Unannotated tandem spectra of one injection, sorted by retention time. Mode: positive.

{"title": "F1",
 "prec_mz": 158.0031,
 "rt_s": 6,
 "mz_values": [53.0395, 54.9477, 55.9353, 70.9425, 72.9380, 78.9978, 88.9530, 88.9690, 90.9483, 95.0499, 97.0081, 106.9923, 107.9508, 111.9688, 125.0027, 125.9612, 128.9509, 129.9789, 135.9457, 141.0184, 146.9613, 153.9560],
 "intensity_values": [89, 75, 483, 101, 78, 109, 61, 49, 54, 54, 550, 451, 34, 191, 1000, 47, 146, 109, 74, 35, 112, 46]}

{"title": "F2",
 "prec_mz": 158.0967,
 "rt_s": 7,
 "mz_values": [53.0394, 54.9478, 55.9353, 70.9426, 72.9379, 78.9978, 88.9529, 88.9689, 90.9483, 95.0497, 97.0081, 106.9924, 111.9687, 125.0028, 125.9616, 128.9510, 129.9789, 135.9457, 141.0181, 146.9616, 153.9556, 158.0965],
 "intensity_values": [112, 65, 697, 156, 111, 138, 58, 49, 80, 73, 672, 481, 203, 1000, 66, 181, 83, 105, 67, 141, 68, 947]}

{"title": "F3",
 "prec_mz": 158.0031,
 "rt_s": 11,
 "mz_values": [53.0395, 54.9478, 55.9353, 70.9426, 72.9379, 78.9978, 88.9531, 88.9689, 90.9483, 95.0497, 97.0082, 106.9924, 111.9687, 125.0027, 125.9610, 128.9509, 129.9790, 135.9454, 141.0004, 141.0182, 146.9613, 153.9560],
 "intensity_values": [91, 60, 432, 122, 59, 131, 53, 28, 48, 72, 590, 468, 167, 1000, 38, 124, 84, 63, 30, 53, 84, 48]}

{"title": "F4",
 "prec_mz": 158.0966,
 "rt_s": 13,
 "mz_values": [53.0395, 54.9478, 55.9353, 70.9426, 72.9378, 78.9977, 88.9530, 88.9689, 90.9483, 95.0498, 97.0081, 106.9923, 111.9687, 125.0027, 125.9613, 128.9509, 129.9789, 135.9455, 141.0181, 146.9615, 153.9562, 158.0965],
 "intensity_values": [109, 53, 496, 94, 78, 126, 44, 50, 53, 69, 589, 478, 125, 1000, 44, 159, 72, 106, 70, 139, 69, 889]}

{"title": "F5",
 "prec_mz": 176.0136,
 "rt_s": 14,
 "mz_values": [55.9352, 70.9587, 72.9380, 78.9977, 88.9690, 90.9483, 97.0081, 102.0555, 106.9923, 107.9507, 120.0246, 125.0027, 125.9612, 128.9510, 130.0653, 135.9455, 146.9614, 148.0183, 153.9562, 158.0031, 158.9614, 176.0134],
 "intensity_values": [395, 26, 54, 113, 66, 56, 476, 44, 467, 36, 23, 1000, 53, 214, 23, 105, 235, 32, 100, 259, 46, 147]}

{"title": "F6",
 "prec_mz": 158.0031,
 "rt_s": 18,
 "mz_values": [53.0395, 54.9477, 55.9353, 70.9426, 72.9380, 78.9978, 88.9529, 90.9482, 95.0499, 97.0082, 106.9924, 107.9509, 111.9688, 125.0028, 125.9614, 128.9510, 129.9793, 135.9453, 141.0007, 141.0183, 146.9616, 153.9560],
 "intensity_values": [101, 40, 383, 81, 74, 145, 44, 35, 73, 643, 444, 23, 131, 1000, 32, 116, 65, 58, 33, 45, 76, 30]}

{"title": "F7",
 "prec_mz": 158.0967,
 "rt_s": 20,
 "mz_values": [53.0395, 55.9353, 70.9425, 72.9380, 78.9977, 88.9530, 88.9690, 90.9484, 95.0497, 97.0082, 106.9924, 111.9687, 125.0028, 125.9614, 128.9511, 129.9793, 135.9456, 141.0009, 141.0181, 146.9614, 153.9558, 158.0966],
 "intensity_values": [111, 525, 61, 93, 132, 39, 55, 54, 75, 608, 424, 133, 1000, 56, 131, 51, 90, 48, 58, 98, 54, 813]}

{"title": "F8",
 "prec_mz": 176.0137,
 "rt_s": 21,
 "mz_values": [55.9353, 72.9378, 78.9977, 88.9688, 90.9482, 97.0081, 102.0556, 105.9352, 106.9924, 107.9508, 125.0027, 125.9614, 128.9510, 130.0656, 135.9453, 142.1366, 146.9616, 148.0180, 153.9556, 158.0030, 158.9615, 176.0131],
 "intensity_values": [357, 43, 107, 78, 49, 437, 29, 22, 450, 41, 1000, 53, 262, 29, 117, 17, 176, 27, 78, 241, 29, 113]}

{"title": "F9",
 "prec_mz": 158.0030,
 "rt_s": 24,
 "mz_values": [53.0394, 54.9476, 55.9352, 70.9424, 72.9376, 78.9977, 88.9528, 88.9687, 90.9480, 95.0497, 97.0080, 106.9922, 111.9686, 125.0026, 125.9613, 128.9510, 129.9792, 135.9452, 141.0002, 141.0183, 146.9613, 153.9559],
 "intensity_values": [98, 38, 285, 77, 41, 114, 34, 30, 31, 62, 573, 425, 105, 1000, 27, 82, 51, 63, 29, 24, 68, 31]}

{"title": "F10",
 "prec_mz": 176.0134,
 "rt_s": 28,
 "mz_values": [55.9352, 70.9587, 72.9378, 78.9977, 88.9689, 90.9484, 97.0080, 102.0551, 106.9923, 107.9509, 125.0026, 125.9612, 128.9509, 130.0083, 135.9453, 146.9610, 148.0182, 151.0378, 153.9556, 158.0028, 158.9615, 176.0132],
 "intensity_values": [383, 32, 54, 113, 40, 33, 502, 23, 498, 49, 1000, 53, 221, 26, 96, 184, 23, 18, 75, 276, 37, 134]}

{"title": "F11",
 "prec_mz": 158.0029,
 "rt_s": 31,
 "mz_values": [53.0395, 54.9477, 55.9352, 70.9425, 72.9378, 78.9977, 88.9529, 88.9688, 90.9480, 95.0496, 97.0080, 106.9922, 111.9687, 125.0026, 125.9611, 128.9507, 129.9788, 135.9451, 141.0004, 141.0183, 146.9613, 153.9560],
 "intensity_values": [84, 42, 336, 70, 60, 115, 39, 25, 46, 62, 618, 418, 136, 1000, 32, 81, 53, 48, 34, 36, 80, 44]}

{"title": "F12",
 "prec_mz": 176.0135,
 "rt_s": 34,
 "mz_values": [55.9352, 70.9585, 71.9304, 72.9378, 78.9976, 88.9689, 90.9482, 97.0080, 102.0553, 106.9923, 107.9510, 125.0026, 125.9614, 128.9507, 130.0081, 135.9453, 146.9615, 148.0191, 153.9559, 158.0028, 158.9614, 176.0136],
 "intensity_values": [292, 20, 18, 58, 93, 72, 28, 450, 28, 488, 31, 1000, 55, 207, 24, 91, 160, 22, 71, 263, 45, 125]}

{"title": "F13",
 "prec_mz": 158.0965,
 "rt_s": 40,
 "mz_values": [53.0394, 54.9477, 55.9352, 70.9425, 72.9378, 78.9976, 88.9529, 88.9688, 90.9481, 95.0495, 97.0080, 106.9922, 111.9686, 125.0026, 125.9612, 128.9509, 129.9789, 135.9451, 141.0182, 146.9614, 153.9555, 158.0963],
 "intensity_values": [109, 53, 589, 101, 92, 130, 50, 52, 73, 74, 646, 451, 144, 967, 46, 177, 64, 95, 73, 124, 56, 1000]}

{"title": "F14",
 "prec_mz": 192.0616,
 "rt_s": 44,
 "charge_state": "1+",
 "mz_values": [60.9186, 68.9831, 82.0141, 86.9933, 100.0248, 105.0036, 110.0090, 118.0349, 122.9242, 123.9284, 124.9228, 128.0194, 146.0296, 183.0495],
 "intensity_values": [43, 38, 69, 131, 273, 110, 102, 66, 87, 98, 419, 1000, 199, 39]}

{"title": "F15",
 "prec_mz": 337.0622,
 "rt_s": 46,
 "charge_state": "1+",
 "mz_values": [51.9331, 61.9745, 62.9825, 99.1305, 132.0033, 134.0192, 138.0526, 146.0189, 164.0296, 175.0453, 178.0081, 191.0765, 203.0764, 204.0247, 221.0874, 233.0518, 247.1286, 261.0460, 279.0558, 337.0616],
 "intensity_values": [17, 22, 61, 19, 126, 19, 46, 60, 33, 39, 42, 22, 83, 127, 24, 30, 21, 18, 79, 1000]}

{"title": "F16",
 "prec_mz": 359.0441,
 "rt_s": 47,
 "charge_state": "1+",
 "mz_values": [62.9825, 96.9223, 112.8958, 114.8935, 132.0034, 134.0187, 138.0529, 146.0188, 160.0347, 178.0089, 199.9901, 204.0242, 226.0063, 232.8969, 243.0327, 255.0329, 257.0486, 269.0482, 287.0594, 301.0389, 315.0554, 359.0432],
 "intensity_values": [253, 97, 21, 25, 112, 30, 22, 49, 14, 15, 98, 66, 25, 21, 21, 47, 37, 287, 53, 86, 15, 1000]}

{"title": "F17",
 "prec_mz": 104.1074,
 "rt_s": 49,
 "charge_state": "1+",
 "mz_values": [58.0659, 60.0816, 69.0196, 104.1074],
 "intensity_values": [113, 258, 5, 1000]}

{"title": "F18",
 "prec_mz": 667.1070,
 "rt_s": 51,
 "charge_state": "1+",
 "mz_values": [77.0557, 285.0234, 315.0791, 327.1393, 331.0534, 332.8966, 343.9906, 353.0358, 375.0164, 667.1069],
 "intensity_values": [34, 63, 447, 36, 156, 38, 38, 60, 1000, 924]}

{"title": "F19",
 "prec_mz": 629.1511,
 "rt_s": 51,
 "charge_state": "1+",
 "mz_values": [62.9825, 68.9972, 132.0031, 138.0528, 146.0184, 160.0345, 164.0295, 175.0452, 178.0077, 203.0767, 204.0242, 217.0560, 221.0513, 221.0885, 233.0508, 235.0667, 247.0666, 261.0447, 279.0561, 315.0796, 337.0613, 629.1516],
 "intensity_values": [40, 16, 108, 41, 46, 14, 19, 46, 22, 64, 136, 32, 21, 18, 33, 13, 35, 25, 91, 151, 1000, 334]}

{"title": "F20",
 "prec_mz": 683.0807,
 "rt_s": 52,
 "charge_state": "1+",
 "mz_values": [241.8880, 262.2303, 300.9957, 315.0782, 331.0542, 347.9651, 390.9904, 456.3526, 484.0303, 683.0806],
 "intensity_values": [39, 42, 160, 52, 144, 43, 1000, 41, 52, 723]}

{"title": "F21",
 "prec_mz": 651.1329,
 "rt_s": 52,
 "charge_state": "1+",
 "mz_values": [62.9824, 132.0031, 138.0528, 146.0193, 182.0423, 199.9901, 204.0256, 255.0324, 257.0478, 257.0736, 269.0478, 287.0592, 301.0371, 315.0797, 337.0589, 359.0431, 651.1331],
 "intensity_values": [155, 56, 27, 27, 46, 74, 31, 33, 51, 37, 204, 58, 51, 1000, 32, 594, 544]}

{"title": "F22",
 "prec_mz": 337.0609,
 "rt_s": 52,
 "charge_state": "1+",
 "mz_values": [60.0774, 62.9825, 70.0657, 116.0699, 122.0228, 132.0034, 138.0525, 146.0188, 175.0461, 178.0089, 203.0766, 204.0243, 217.0557, 221.0876, 233.0498, 258.7962, 261.9526, 279.0569, 337.0615],
 "intensity_values": [17, 79, 20, 18, 20, 123, 27, 64, 46, 60, 74, 133, 35, 42, 24, 21, 18, 93, 1000]}

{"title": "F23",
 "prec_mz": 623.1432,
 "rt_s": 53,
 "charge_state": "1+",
 "mz_values": [56.9654, 63.9010, 68.9867, 105.9340, 125.1077, 164.0237, 181.0654, 199.0752, 225.0547, 243.0651, 261.0753, 269.0438, 287.0546, 304.9303, 305.0662, 331.0525, 517.0853, 616.7929, 623.1351],
 "intensity_values": [191, 21, 32, 22, 27, 24, 26, 25, 83, 92, 34, 66, 220, 23, 49, 1000, 27, 32, 229]}

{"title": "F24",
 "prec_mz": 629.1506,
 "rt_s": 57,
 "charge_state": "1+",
 "mz_values": [62.9825, 72.0811, 132.0031, 138.0523, 146.0185, 160.0341, 164.0286, 175.0451, 178.0079, 182.0411, 203.0766, 204.0243, 217.0555, 221.0502, 221.0863, 233.0498, 247.0654, 261.0449, 279.0559, 315.0790, 337.0611, 629.1514],
 "intensity_values": [38, 12, 110, 38, 37, 18, 19, 47, 29, 12, 58, 142, 30, 10, 29, 29, 40, 19, 95, 141, 1000, 328]}

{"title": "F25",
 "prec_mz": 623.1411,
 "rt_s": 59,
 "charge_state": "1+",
 "mz_values": [56.9656, 82.0656, 125.1074, 142.0177, 181.0643, 199.0753, 201.0533, 225.0548, 243.0651, 260.2325, 261.0756, 269.0449, 287.0554, 305.0655, 331.0514, 340.8314, 597.3401, 623.1346],
 "intensity_values": [448, 37, 36, 40, 42, 69, 40, 204, 191, 33, 58, 107, 475, 151, 1000, 32, 36, 495]}

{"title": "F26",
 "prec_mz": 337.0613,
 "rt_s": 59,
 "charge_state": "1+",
 "mz_values": [61.9746, 62.9825, 77.9693, 132.0032, 138.0522, 146.0186, 160.0343, 164.0291, 175.0451, 178.0083, 182.0425, 189.0607, 203.0766, 204.0243, 204.0855, 217.0555, 221.0863, 233.0510, 247.0677, 261.0457, 279.0561, 337.0613],
 "intensity_values": [23, 83, 17, 149, 54, 48, 22, 19, 55, 34, 16, 21, 91, 176, 18, 21, 30, 30, 18, 20, 121, 1000]}

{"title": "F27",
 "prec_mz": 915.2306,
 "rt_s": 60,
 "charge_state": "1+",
 "mz_values": [56.9656, 69.0687, 164.0229, 199.0750, 225.0547, 243.0648, 261.0758, 269.0450, 287.0550, 305.0666, 331.0515, 349.0571, 623.1339, 680.2027],
 "intensity_values": [108, 21, 19, 35, 96, 98, 22, 38, 205, 75, 1000, 16, 253, 15]}

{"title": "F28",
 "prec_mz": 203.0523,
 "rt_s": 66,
 "mz_values": [60.0451, 68.9970, 70.0657, 72.0450, 102.0556, 116.0709, 118.0504, 132.0650, 160.0597, 203.0515],
 "intensity_values": [183, 91, 203, 127, 62, 200, 122, 73, 98, 1000]}

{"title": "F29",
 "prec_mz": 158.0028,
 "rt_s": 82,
 "mz_values": [53.0395, 55.9351, 58.0658, 67.0550, 70.0654, 70.9422, 71.0499, 72.0449, 78.9976, 81.0338, 95.0495, 95.0856, 97.0081, 106.9923, 111.9684, 112.0762, 112.1125, 125.0026, 129.9785, 141.0000, 141.0180, 158.0029],
 "intensity_values": [93, 36, 31, 20, 17, 21, 17, 17, 123, 18, 76, 31, 608, 440, 37, 20, 19, 1000, 22, 22, 43, 18]}

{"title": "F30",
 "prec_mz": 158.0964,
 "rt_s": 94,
 "mz_values": [53.0394, 54.9476, 55.9353, 70.9424, 71.0497, 72.9379, 78.9976, 84.0445, 95.0495, 95.0860, 97.0080, 106.9923, 111.9687, 112.0764, 112.1122, 124.9036, 125.0026, 128.9509, 141.0005, 141.0183, 146.9615, 158.0964],
 "intensity_values": [88, 14, 87, 21, 19, 24, 121, 15, 53, 37, 634, 413, 29, 22, 16, 15, 1000, 27, 34, 54, 23, 800]}

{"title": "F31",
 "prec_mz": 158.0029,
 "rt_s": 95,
 "mz_values": [53.0394, 54.9477, 55.9351, 58.0659, 67.0549, 70.9426, 71.0496, 72.9376, 78.9976, 95.0495, 95.0860, 97.0080, 106.9922, 111.9687, 112.0761, 125.0026, 128.9507, 129.9789, 135.9455, 141.0003, 141.0182, 158.0024],
 "intensity_values": [82, 16, 82, 17, 19, 19, 14, 13, 132, 55, 25, 659, 465, 40, 26, 1000, 14, 15, 17, 29, 35, 24]}

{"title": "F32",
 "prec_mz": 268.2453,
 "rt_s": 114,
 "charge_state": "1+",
 "mz_values": [59.0320, 61.0112, 62.9905, 69.0704, 73.0292, 73.0475, 75.0266, 77.0062, 77.0423, 79.0217, 91.0578, 93.0371, 95.0166, 105.0735, 136.0618, 139.1143, 217.2345, 245.2291, 268.2455],
 "intensity_values": [59, 85, 22, 28, 22, 74, 81, 25, 200, 73, 246, 220, 33, 54, 1000, 25, 24, 145, 26]}

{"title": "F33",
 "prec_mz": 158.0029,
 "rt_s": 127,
 "mz_values": [53.0394, 54.9476, 55.9352, 67.8971, 70.9424, 78.9977, 88.9529, 95.0496, 95.0858, 97.0080, 106.9922, 111.9686, 112.0759, 125.0026, 128.9508, 129.9788, 135.9450, 139.9632, 140.9998, 141.0184, 146.9612, 158.0032],
 "intensity_values": [86, 27, 110, 38, 51, 136, 24, 71, 26, 655, 471, 72, 16, 1000, 29, 23, 24, 17, 25, 29, 17, 19]}

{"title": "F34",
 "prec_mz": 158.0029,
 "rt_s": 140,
 "mz_values": [53.0394, 54.9476, 55.9352, 58.0657, 67.8942, 70.9423, 72.9378, 78.9976, 88.9527, 95.0493, 95.0859, 97.0080, 106.9922, 111.9686, 125.0026, 128.9508, 129.9794, 130.0650, 135.9449, 141.0005, 141.0181, 146.9611],
 "intensity_values": [76, 23, 129, 19, 21, 48, 24, 116, 18, 46, 23, 663, 426, 87, 1000, 39, 19, 19, 25, 32, 27, 37]}

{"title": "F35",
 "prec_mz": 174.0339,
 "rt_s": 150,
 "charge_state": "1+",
 "mz_values": [55.9352, 78.9976, 88.9689, 97.0080, 102.0554, 106.9923, 115.0546, 117.0576, 125.0026, 128.9512, 130.0651, 132.0809, 135.9453, 142.0650, 146.0596, 146.9614, 147.0679, 158.0029, 158.0600, 160.0757],
 "intensity_values": [41, 34, 11, 158, 18, 138, 25, 11, 334, 24, 17, 46, 14, 11, 14, 21, 13, 83, 17, 1000]}

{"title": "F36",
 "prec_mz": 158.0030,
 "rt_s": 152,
 "mz_values": [53.0394, 54.9477, 55.9353, 70.9425, 72.9380, 78.9976, 88.9528, 95.0496, 95.0858, 97.0081, 106.9923, 107.9503, 111.9686, 125.0026, 128.9507, 129.9789, 130.0654, 141.0006, 141.0181, 146.9612, 153.9558, 158.0034],
 "intensity_values": [87, 25, 119, 52, 18, 139, 23, 48, 18, 596, 422, 14, 76, 1000, 36, 35, 14, 25, 25, 31, 18, 25]}

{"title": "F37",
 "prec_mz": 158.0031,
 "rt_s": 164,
 "mz_values": [53.0395, 54.9476, 55.9353, 70.9426, 72.9378, 78.9977, 88.9530, 90.9481, 95.0497, 95.0859, 97.0081, 106.9924, 111.9686, 125.0028, 128.9511, 129.9795, 135.9454, 141.0005, 141.0180, 146.9611, 153.9557, 158.0028],
 "intensity_values": [87, 25, 168, 53, 31, 139, 27, 23, 50, 24, 642, 471, 59, 1000, 39, 25, 20, 35, 32, 37, 22, 32]}

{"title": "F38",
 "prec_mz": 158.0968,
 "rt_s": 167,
 "mz_values": [53.0395, 54.9478, 55.9353, 70.9426, 72.9379, 78.9977, 88.9531, 95.0499, 95.0861, 97.0082, 106.9925, 111.9690, 125.0028, 125.9617, 128.9508, 129.9793, 135.9455, 141.0004, 141.0185, 146.9614, 153.9562, 158.0966],
 "intensity_values": [89, 21, 175, 35, 27, 115, 25, 69, 29, 570, 406, 64, 1000, 24, 43, 29, 29, 23, 44, 31, 30, 659]}

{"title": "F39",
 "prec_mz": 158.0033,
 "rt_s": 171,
 "mz_values": [53.0396, 54.9477, 55.9353, 70.9425, 72.9379, 78.9978, 88.9532, 88.9692, 95.0497, 97.0082, 106.9925, 111.9689, 125.0029, 128.9511, 129.9790, 135.9455, 141.0004, 141.0182, 146.9615, 148.0189, 153.9556, 158.0030],
 "intensity_values": [82, 32, 144, 44, 29, 113, 21, 15, 80, 659, 484, 86, 1000, 41, 35, 23, 28, 28, 25, 15, 19, 23]}

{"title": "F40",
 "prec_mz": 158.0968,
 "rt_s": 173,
 "mz_values": [53.0395, 54.9478, 55.9353, 68.0297, 70.9426, 72.9378, 78.9977, 88.9528, 88.9689, 90.9482, 95.0499, 97.0082, 106.9925, 111.9690, 125.0029, 128.9508, 129.9792, 135.9459, 141.0185, 146.9612, 153.9561, 158.0967],
 "intensity_values": [93, 22, 193, 28, 49, 36, 122, 28, 21, 25, 72, 612, 449, 77, 1000, 57, 42, 24, 31, 47, 27, 722]}

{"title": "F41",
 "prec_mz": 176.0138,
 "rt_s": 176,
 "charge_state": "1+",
 "mz_values": [54.0551, 55.9353, 56.0503, 69.0518, 71.9302, 72.9379, 78.9978, 97.0082, 102.0555, 106.9925, 120.0240, 125.0028, 125.9612, 128.9509, 130.0082, 131.9441, 135.9455, 146.9618, 148.0186, 158.0031, 158.9615, 176.0134],
 "intensity_values": [15, 127, 40, 22, 15, 29, 90, 445, 50, 500, 20, 1000, 23, 87, 17, 17, 59, 81, 23, 238, 22, 127]}

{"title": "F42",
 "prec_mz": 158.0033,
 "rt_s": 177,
 "mz_values": [53.0395, 54.9477, 55.9353, 70.9426, 72.9378, 78.9978, 88.9529, 90.9484, 95.0499, 97.0082, 106.9924, 108.9583, 111.9687, 116.9667, 125.0028, 128.9509, 129.9790, 130.0087, 135.9456, 141.0006, 141.0177, 146.9615],
 "intensity_values": [97, 27, 135, 46, 29, 137, 24, 13, 52, 650, 519, 12, 78, 13, 1000, 39, 41, 13, 29, 27, 21, 33]}

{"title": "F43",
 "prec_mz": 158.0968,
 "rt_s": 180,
 "mz_values": [53.0395, 54.9477, 55.9353, 70.9426, 72.9380, 78.9978, 88.9528, 88.9692, 95.0498, 95.0860, 97.0082, 106.9925, 111.9689, 112.1123, 125.0028, 128.9509, 129.9793, 135.9454, 141.0005, 141.0184, 146.9619, 158.0966],
 "intensity_values": [68, 25, 214, 44, 31, 131, 22, 20, 54, 28, 629, 435, 95, 21, 1000, 52, 45, 28, 23, 34, 48, 633]}

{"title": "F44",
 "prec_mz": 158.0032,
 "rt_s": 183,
 "mz_values": [53.0394, 54.9478, 55.9352, 70.9426, 72.9377, 78.9976, 88.9528, 90.9482, 95.0497, 95.0864, 97.0082, 106.9924, 111.9688, 112.1126, 125.0027, 128.9507, 129.9789, 141.0007, 141.0182, 146.9611, 153.9561, 158.0029],
 "intensity_values": [89, 25, 138, 48, 23, 130, 28, 16, 75, 17, 558, 427, 79, 20, 1000, 54, 30, 29, 21, 36, 20, 22]}

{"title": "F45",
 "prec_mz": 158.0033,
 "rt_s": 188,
 "mz_values": [53.0396, 54.9478, 55.9354, 58.0660, 60.9874, 70.9427, 72.9379, 78.9978, 88.9529, 95.0498, 95.0862, 97.0083, 106.9926, 111.9690, 125.0030, 128.9512, 129.9792, 135.9461, 141.0008, 141.0186, 146.9617, 158.0036],
 "intensity_values": [70, 24, 127, 15, 16, 47, 25, 127, 21, 58, 25, 594, 409, 78, 1000, 40, 28, 18, 27, 20, 26, 20]}

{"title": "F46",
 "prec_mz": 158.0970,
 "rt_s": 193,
 "mz_values": [53.0395, 54.9478, 55.9353, 70.9427, 72.9379, 78.9978, 88.9533, 90.9486, 95.0498, 95.0862, 97.0083, 106.9925, 111.9688, 125.0030, 128.9509, 129.9793, 135.9459, 141.0007, 141.0187, 146.9617, 153.9562, 158.0968],
 "intensity_values": [84, 29, 209, 51, 40, 120, 24, 17, 71, 23, 643, 454, 67, 1000, 59, 42, 36, 25, 36, 45, 22, 672]}

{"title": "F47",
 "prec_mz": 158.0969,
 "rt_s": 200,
 "mz_values": [53.0396, 54.9477, 55.9353, 70.9425, 72.9379, 78.9978, 88.9530, 88.9695, 95.0500, 95.0862, 97.0083, 106.9925, 111.9688, 125.0029, 128.9510, 129.9791, 135.9455, 141.0006, 141.0186, 146.9620, 153.9560, 158.0967],
 "intensity_values": [93, 23, 199, 48, 22, 133, 23, 24, 55, 29, 656, 467, 85, 1000, 61, 41, 33, 22, 39, 53, 28, 669]}

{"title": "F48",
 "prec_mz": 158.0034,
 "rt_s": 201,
 "mz_values": [53.0396, 54.9478, 55.9354, 70.9427, 72.9379, 78.9978, 88.9531, 95.0498, 95.0860, 97.0083, 106.9926, 111.9690, 125.0030, 125.9614, 128.9511, 129.9792, 135.9457, 141.0009, 141.0187, 146.9616, 153.9563, 158.0037],
 "intensity_values": [94, 29, 131, 59, 36, 101, 31, 54, 15, 613, 436, 72, 1000, 15, 37, 33, 22, 21, 24, 36, 14, 29]}

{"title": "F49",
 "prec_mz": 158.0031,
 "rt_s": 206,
 "mz_values": [53.0394, 54.9478, 55.9352, 70.9424, 72.9378, 78.9977, 88.9530, 90.9483, 95.0497, 95.0862, 97.0081, 106.9924, 111.9684, 125.0027, 128.9509, 129.9790, 135.9453, 141.0007, 141.0183, 146.9613, 153.9555, 158.0033],
 "intensity_values": [92, 23, 148, 50, 28, 113, 32, 17, 53, 18, 623, 467, 91, 1000, 43, 35, 23, 27, 17, 34, 16, 15]}

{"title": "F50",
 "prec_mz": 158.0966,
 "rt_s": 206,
 "mz_values": [53.0395, 54.9476, 55.9353, 70.9424, 72.9380, 78.9977, 88.9529, 88.9689, 95.0497, 95.0860, 97.0081, 106.9924, 111.9687, 125.0027, 128.9509, 129.9790, 135.9455, 141.0002, 141.0184, 146.9615, 153.9554, 158.0965],
 "intensity_values": [67, 28, 212, 58, 36, 134, 29, 20, 45, 29, 669, 432, 72, 1000, 57, 34, 46, 28, 54, 41, 31, 612]}

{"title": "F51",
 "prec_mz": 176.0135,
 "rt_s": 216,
 "mz_values": [55.9353, 72.9377, 78.9977, 88.9689, 90.9481, 97.0081, 102.0551, 106.9923, 125.0026, 128.9508, 130.0650, 135.9456, 146.9610, 148.0182, 153.9557, 158.0027, 158.0601, 176.0134],
 "intensity_values": [210, 35, 100, 36, 32, 541, 39, 490, 1000, 125, 21, 43, 83, 27, 47, 199, 25, 129]}

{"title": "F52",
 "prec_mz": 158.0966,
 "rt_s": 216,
 "mz_values": [53.0395, 54.9478, 55.9352, 70.9424, 71.0497, 72.9378, 78.9977, 95.0499, 95.0860, 97.0081, 106.9924, 111.9685, 125.0027, 125.9613, 128.9509, 129.9789, 135.9456, 141.0005, 141.0179, 146.9612, 153.9556, 158.0965],
 "intensity_values": [106, 28, 214, 44, 28, 50, 119, 59, 28, 591, 433, 76, 1000, 24, 47, 37, 39, 32, 53, 50, 23, 672]}

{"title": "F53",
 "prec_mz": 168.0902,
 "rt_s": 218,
 "mz_values": [62.0827, 80.9458, 93.0705, 95.0557, 103.0547, 104.0578, 105.0612, 105.9635, 109.0550, 114.9854, 116.9664, 120.0810, 121.0844, 122.0879, 128.0206, 133.0560, 139.9822, 144.9612, 151.0644, 154.9689, 168.0916],
 "intensity_values": [11, 35, 15, 10, 45, 14, 45, 58, 12, 12, 131, 1000, 256, 643, 14, 31, 57, 25, 18, 11, 50]}

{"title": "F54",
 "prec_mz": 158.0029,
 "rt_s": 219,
 "mz_values": [53.0394, 54.9476, 55.9352, 70.9425, 72.9377, 78.9977, 88.9527, 90.9480, 95.0496, 97.0081, 106.9923, 107.9509, 111.9688, 125.0027, 128.9509, 129.9789, 135.9455, 141.0007, 141.0181, 146.9611, 153.9556, 158.0031],
 "intensity_values": [95, 25, 158, 51, 32, 133, 20, 21, 66, 654, 460, 18, 103, 1000, 37, 30, 27, 37, 27, 38, 19, 23]}

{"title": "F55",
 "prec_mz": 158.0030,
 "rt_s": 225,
 "mz_values": [53.0394, 54.9476, 55.9352, 70.9425, 72.9378, 78.9977, 88.9530, 88.9690, 95.0498, 97.0081, 106.9923, 111.9687, 112.0756, 125.0027, 125.9612, 128.9510, 129.9790, 135.9452, 141.0008, 141.0181, 146.9613, 158.0031],
 "intensity_values": [112, 23, 152, 60, 20, 114, 42, 14, 78, 690, 461, 88, 16, 1000, 20, 37, 30, 16, 35, 23, 40, 34]}

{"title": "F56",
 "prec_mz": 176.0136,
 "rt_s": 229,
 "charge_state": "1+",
 "mz_values": [55.9353, 78.9977, 88.9690, 90.9483, 97.0081, 99.0119, 102.0557, 106.9924, 107.9503, 125.0027, 125.9612, 128.9515, 130.0085, 131.8494, 135.9455, 146.9615, 148.0187, 149.0991, 151.8216, 153.9563, 158.0031, 176.0132],
 "intensity_values": [188, 73, 31, 28, 523, 15, 35, 511, 22, 1000, 26, 97, 21, 15, 56, 96, 25, 20, 16, 38, 288, 128]}

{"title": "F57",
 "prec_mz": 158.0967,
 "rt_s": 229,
 "mz_values": [53.0395, 54.9476, 55.9352, 70.9424, 72.9377, 78.9977, 88.9529, 90.9481, 95.0496, 95.0859, 97.0081, 106.9924, 111.9688, 125.0027, 128.9506, 129.9788, 135.9453, 141.0002, 141.0182, 146.9611, 153.9561, 158.0965],
 "intensity_values": [111, 31, 254, 49, 49, 137, 24, 26, 60, 32, 641, 472, 82, 1000, 86, 33, 49, 31, 38, 47, 32, 710]}

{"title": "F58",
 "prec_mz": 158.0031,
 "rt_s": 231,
 "mz_values": [53.0395, 55.9352, 58.0660, 69.0674, 70.9425, 72.9380, 78.9976, 88.9529, 95.0499, 95.0861, 97.0081, 106.9923, 111.9686, 125.0027, 128.9509, 129.9791, 135.9453, 141.0004, 141.0180, 146.9613, 153.9559, 158.0035],
 "intensity_values": [89, 162, 21, 22, 57, 25, 122, 31, 74, 21, 622, 450, 91, 1000, 34, 37, 26, 32, 19, 28, 23, 19]}

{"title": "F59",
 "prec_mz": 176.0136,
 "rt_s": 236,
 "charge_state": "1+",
 "mz_values": [55.9352, 56.0503, 72.9379, 78.9976, 88.9690, 90.9482, 97.0082, 102.0554, 106.9923, 125.0027, 128.9508, 130.0655, 135.9456, 146.9614, 148.0187, 152.1536, 153.9564, 158.0030, 158.9617, 176.0134],
 "intensity_values": [156, 21, 43, 109, 29, 16, 410, 31, 527, 1000, 86, 15, 40, 58, 24, 14, 31, 257, 18, 136]}

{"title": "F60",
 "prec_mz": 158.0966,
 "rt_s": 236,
 "mz_values": [53.0394, 54.9476, 55.9353, 70.9424, 72.9378, 78.9977, 88.9691, 90.9482, 95.0497, 95.0858, 97.0082, 106.9923, 111.9686, 125.0028, 128.9510, 129.9790, 135.9454, 141.0006, 141.0185, 146.9618, 153.9559, 158.0965],
 "intensity_values": [94, 30, 218, 61, 36, 149, 29, 32, 63, 26, 661, 447, 99, 1000, 83, 42, 27, 35, 52, 53, 27, 757]}

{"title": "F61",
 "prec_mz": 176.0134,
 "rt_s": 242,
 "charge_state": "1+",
 "mz_values": [55.9352, 60.9872, 69.0511, 72.9379, 78.9974, 88.9690, 90.9480, 97.0080, 102.0551, 106.9922, 107.9506, 108.9077, 125.0025, 128.9508, 130.0496, 130.0653, 135.9454, 146.9612, 153.9559, 158.0026, 176.0132],
 "intensity_values": [175, 21, 20, 27, 83, 32, 25, 486, 23, 477, 20, 20, 1000, 102, 21, 24, 53, 77, 27, 227, 136]}

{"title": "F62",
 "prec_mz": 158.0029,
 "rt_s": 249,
 "mz_values": [53.0394, 54.9476, 55.9352, 70.9425, 72.9378, 78.9976, 88.9526, 88.9690, 95.0495, 95.0860, 97.0080, 106.9922, 111.9685, 125.0026, 128.9509, 129.9787, 135.9449, 141.0004, 141.0182, 146.9611, 153.9565, 158.0029],
 "intensity_values": [62, 23, 150, 41, 27, 119, 19, 14, 44, 16, 674, 404, 62, 1000, 38, 27, 24, 20, 23, 33, 21, 27]}

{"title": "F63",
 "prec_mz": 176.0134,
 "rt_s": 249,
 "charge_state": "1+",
 "mz_values": [55.9352, 72.9377, 78.9975, 88.9689, 90.9479, 97.0080, 102.0555, 106.9923, 125.0026, 125.9612, 128.9509, 130.0082, 130.0502, 130.0648, 135.9455, 143.0717, 146.9615, 148.0186, 153.9558, 158.0027, 158.9613, 176.0136],
 "intensity_values": [125, 22, 122, 25, 14, 434, 48, 469, 1000, 25, 102, 21, 15, 15, 35, 15, 66, 28, 27, 245, 18, 127]}

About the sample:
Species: Mus musculus
Mass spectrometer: Q Exactive
Preparation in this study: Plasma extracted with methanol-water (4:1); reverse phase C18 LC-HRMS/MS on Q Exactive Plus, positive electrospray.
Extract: methanol-water (4:1)
Strain: C57Bl/6j
Treatment: prebiotic
Health: healthy
Method: C18 positive, Q Exactive Plus
Material: blood plasma
Data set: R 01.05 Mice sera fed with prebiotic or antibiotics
